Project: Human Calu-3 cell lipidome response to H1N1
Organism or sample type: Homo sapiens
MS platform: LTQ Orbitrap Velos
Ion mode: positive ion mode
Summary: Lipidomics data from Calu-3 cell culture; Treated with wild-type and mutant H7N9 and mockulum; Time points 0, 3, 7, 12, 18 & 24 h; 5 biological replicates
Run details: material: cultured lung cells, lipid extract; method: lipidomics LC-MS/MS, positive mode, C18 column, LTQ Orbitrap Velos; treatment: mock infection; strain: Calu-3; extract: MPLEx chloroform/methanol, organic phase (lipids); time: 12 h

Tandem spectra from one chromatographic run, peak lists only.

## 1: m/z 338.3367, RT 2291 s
**++++ (> 70 %)** 321.3726
**+++ (30–70 %)** 303.3516
**+ (≤ 10 %)** 320.3927	268.2214	170.1933	212.2447	296.3204	149.1135	193.1611

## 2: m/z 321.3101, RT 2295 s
**++++ (> 70 %)** 321.3105
**+++ (30–70 %)** 223.0484
**++ (10–30 %)** 303.3004	97.0999	147.0185	95.0843	175.0128	109.0997	241.0588	111.1153
**+ (≤ 10 %)** 123.1151	135.1149	141.0678	121.0995	149.1302	117.0084	159.0781	165.0287

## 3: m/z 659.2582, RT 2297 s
**++++ (> 70 %)** 321.3944	265.2225
**+++ (30–70 %)** 623.2574	319.1914
**++ (10–30 %)** 641.3360	379.2650	207.2265	391.4337	539.3994	603.2598	373.4262	529.6804	270.9356	647.2795	304.9319
**+ (≤ 10 %)** 628.1982	467.5190	622.4072

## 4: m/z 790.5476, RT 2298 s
**++++ (> 70 %)** 605.5394
**+++ (30–70 %)** 730.4601	772.4050	578.8423
**++ (10–30 %)** 464.0376	542.1559	557.4911	692.7036	313.9936	555.2057	248.9630	719.5476	649.5903	599.3175	594.4261
**+ (≤ 10 %)** 462.3783	731.4844	459.1642

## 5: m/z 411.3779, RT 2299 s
**++++ (> 70 %)** 109.1045	127.0660
**+++ (30–70 %)** 136.9704
**++ (10–30 %)** 363.1779	393.4175	239.1639	167.0144
**+ (≤ 10 %)** 403.0863	87.0891	332.1333	280.0337

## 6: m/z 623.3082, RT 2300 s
**++++ (> 70 %)** 623.3074
**++ (10–30 %)** 434.1506	435.1530
**+ (≤ 10 %)** 433.1481	511.1821	272.2055	378.0882	280.1136	510.1789	147.1147	567.2427	379.0906	279.1104	244.9934	223.0480	224.0511	148.1180	455.1220

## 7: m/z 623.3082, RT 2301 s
**++++ (> 70 %)** 567.2696
**+++ (30–70 %)** 511.1955
**++ (10–30 %)** 566.3243	510.2346	434.1661
**+ (≤ 10 %)** 435.2530	272.1467	336.2327	337.1677	273.1394	335.1495	271.2022	242.1553	243.1766	433.1707	241.1460	279.1009	280.1643

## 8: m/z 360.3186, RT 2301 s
**++++ (> 70 %)** 305.0838
**++ (10–30 %)** 165.0181	223.0498	228.9781	279.1213	146.9452	159.0543	211.1222
**+ (≤ 10 %)** 215.0255	297.2050	267.0468	210.2562	331.2528	225.1630	285.0405	240.9825	294.8633	222.0502

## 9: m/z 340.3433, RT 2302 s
**++++ (> 70 %)** 323.2998
**+++ (30–70 %)** 305.2778
**+ (≤ 10 %)** 303.2853	322.3609	227.2293	228.2200	256.2807	239.2594	111.1513

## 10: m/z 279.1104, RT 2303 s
**++++ (> 70 %)** 215.1401	223.0280
**+++ (30–70 %)** 187.1450
**++ (10–30 %)** 205.0560	225.1410	261.2200	159.1603
**+ (≤ 10 %)** 193.0935	221.1046	249.1758	243.0074	197.0974	227.1726

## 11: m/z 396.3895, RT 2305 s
**++++ (> 70 %)** 223.0482
**+++ (30–70 %)** 241.0587
**++ (10–30 %)** 159.0779
**+ (≤ 10 %)** 175.0128	205.0380	143.0833	147.0183	239.0431	195.0538	141.0678	183.0177	303.0135	211.0485

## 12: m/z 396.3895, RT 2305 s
**++++ (> 70 %)** 223.0129
**++ (10–30 %)** 241.1166
**+ (≤ 10 %)** 317.1472

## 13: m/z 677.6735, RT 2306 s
**++++ (> 70 %)** 622.2726	367.3570
**+++ (30–70 %)** 621.1978	642.5496	579.3395	592.8339	665.9365
**++ (10–30 %)** 578.5298	566.0046	338.8866	629.8566	386.1211	606.6849
**+ (≤ 10 %)** 567.3724	617.1341

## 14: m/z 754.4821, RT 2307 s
**++++ (> 70 %)** 698.3079	695.5547
**+++ (30–70 %)** 694.4858	184.0202	736.3962
**++ (10–30 %)** 710.6071	711.7128	439.2678	697.6089	358.0607	384.2502	688.8505	554.7526	282.2141	356.2282	669.4238	497.4182	442.1884

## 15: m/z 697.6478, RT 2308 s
**++++ (> 70 %)** 641.2141	599.5616
**+++ (30–70 %)** 655.5233	276.1950	638.6524
**++ (10–30 %)** 360.3998	377.1890	680.1677	595.4441	519.1890	602.9965	568.3679	240.1613	569.5400	653.6544	163.1561	661.8155	619.3508

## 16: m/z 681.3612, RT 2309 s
**++++ (> 70 %)** 621.5121	622.3038
**+++ (30–70 %)** 496.4913
**++ (10–30 %)** 422.4388	626.1578	344.1750	637.4041	579.3585	663.7841	649.7193	316.9482	453.4430	484.2523	499.4408	607.3085	658.1443	561.8145	654.4800

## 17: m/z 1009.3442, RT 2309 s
**++++ (> 70 %)** 897.2186	481.0718
**++ (10–30 %)** 480.0769
**+ (≤ 10 %)** 499.0821	479.0735	896.2214	465.0409	317.0505	733.1959	645.0939	335.0607

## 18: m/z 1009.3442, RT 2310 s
**++++ (> 70 %)** 953.3369
**++ (10–30 %)** 897.3002	952.4501
**+ (≤ 10 %)** 896.3221	954.5568	951.3656

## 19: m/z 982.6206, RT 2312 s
**++++ (> 70 %)** 644.4176	645.4426
**+++ (30–70 %)** 897.5116
**++ (10–30 %)** 964.6251	429.0558	923.5741	926.8508	965.6665	643.4720	863.1646
**+ (≤ 10 %)** 895.8682	693.6479	782.0577	924.4786	342.2609	727.2236	503.9924	390.3692

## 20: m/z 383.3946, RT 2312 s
**++++ (> 70 %)** 109.0998
**+++ (30–70 %)** 95.0842	157.0983	97.1002
**++ (10–30 %)** 365.3177	135.1150	123.1148	327.0756	247.2374	107.0840	163.1459	107.0476	137.1296	165.2002	321.6782	280.3518	178.1698	135.9854

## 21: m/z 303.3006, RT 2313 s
**++++ (> 70 %)** 303.3003
**++ (10–30 %)** 135.1149	149.1303	121.0995
**+ (≤ 10 %)** 163.1458	95.0843	109.0997	177.1611	107.0841	123.1151	191.1765	205.1918	247.2384	233.2229	219.2074	93.0687	137.1305	97.0999

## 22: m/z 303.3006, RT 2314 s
**++++ (> 70 %)** 247.1190	135.0859
**+++ (30–70 %)** 149.1498	177.1974	163.1138	207.1898	137.1232	285.1507	191.1059	261.1689	111.1316
**++ (10–30 %)** 81.0769	243.1598	257.2563	107.1387	121.0587	233.2210	221.2449

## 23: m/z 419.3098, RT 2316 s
**++++ (> 70 %)** 275.0297
**+++ (30–70 %)** 127.0144	293.0779
**+ (≤ 10 %)** 85.1186	289.1280	261.1532	141.0804	148.9595	71.0761	401.3495	279.1225	113.0970	363.1927

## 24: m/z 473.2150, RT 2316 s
**++++ (> 70 %)** 473.2141	417.1526
**++ (10–30 %)** 147.0185	361.0907	165.0286	117.0085	228.9991
**+ (≤ 10 %)** 210.9886	305.0280	417.2123	361.1846	147.1147	331.0793	215.0786	159.0189	172.7890	305.1297

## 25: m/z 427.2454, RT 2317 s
**++++ (> 70 %)** 427.2454
**++ (10–30 %)** 265.0704	228.9981	281.0652	263.0548	210.9878	279.0859	194.9931
**+ (≤ 10 %)** 279.0496	197.0087	213.0034	297.0599	295.0807	247.0602	347.1477	111.0426	214.9825	178.9984

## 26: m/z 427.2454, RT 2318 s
**++++ (> 70 %)** 329.0792	269.1160	246.9839	260.9982
**+++ (30–70 %)** 178.9185
**++ (10–30 %)** 287.1029	409.2047	128.9728
**+ (≤ 10 %)** 165.0049	343.1418	194.8870	263.2021	345.2274	111.0397	411.2215	279.0688	410.3438	262.0519

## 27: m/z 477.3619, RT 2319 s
**++++ (> 70 %)** 460.3407
**+++ (30–70 %)** 459.4138	417.1981	469.4495
**++ (10–30 %)** 418.4331	421.3320	249.2329	461.0976	392.2927	419.7098	370.6997	446.4163	358.1096	433.1992	404.3109	250.0118	245.2707
**+ (≤ 10 %)** 375.1481

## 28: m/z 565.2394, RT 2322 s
**++++ (> 70 %)** 509.1911
**++ (10–30 %)** 547.4137	335.1140	546.3921
**+ (≤ 10 %)** 271.2103	424.4399	453.1078	279.1756	423.4642	215.1303	241.1761	548.3961

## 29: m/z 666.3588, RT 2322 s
**++++ (> 70 %)** 621.3005
**+++ (30–70 %)** 509.1772
**++ (10–30 %)** 565.2387	335.1722
**+ (≤ 10 %)** 279.1100	453.1162	271.2015	433.1471	223.0483	215.1396

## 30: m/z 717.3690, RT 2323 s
**++++ (> 70 %)** 219.1708
**++ (10–30 %)** 184.0702	217.1550	163.1093
**+ (≤ 10 %)** 177.0878	179.1035	482.1845	263.1002	161.0937	313.2678	220.0952	285.2360	120.9648
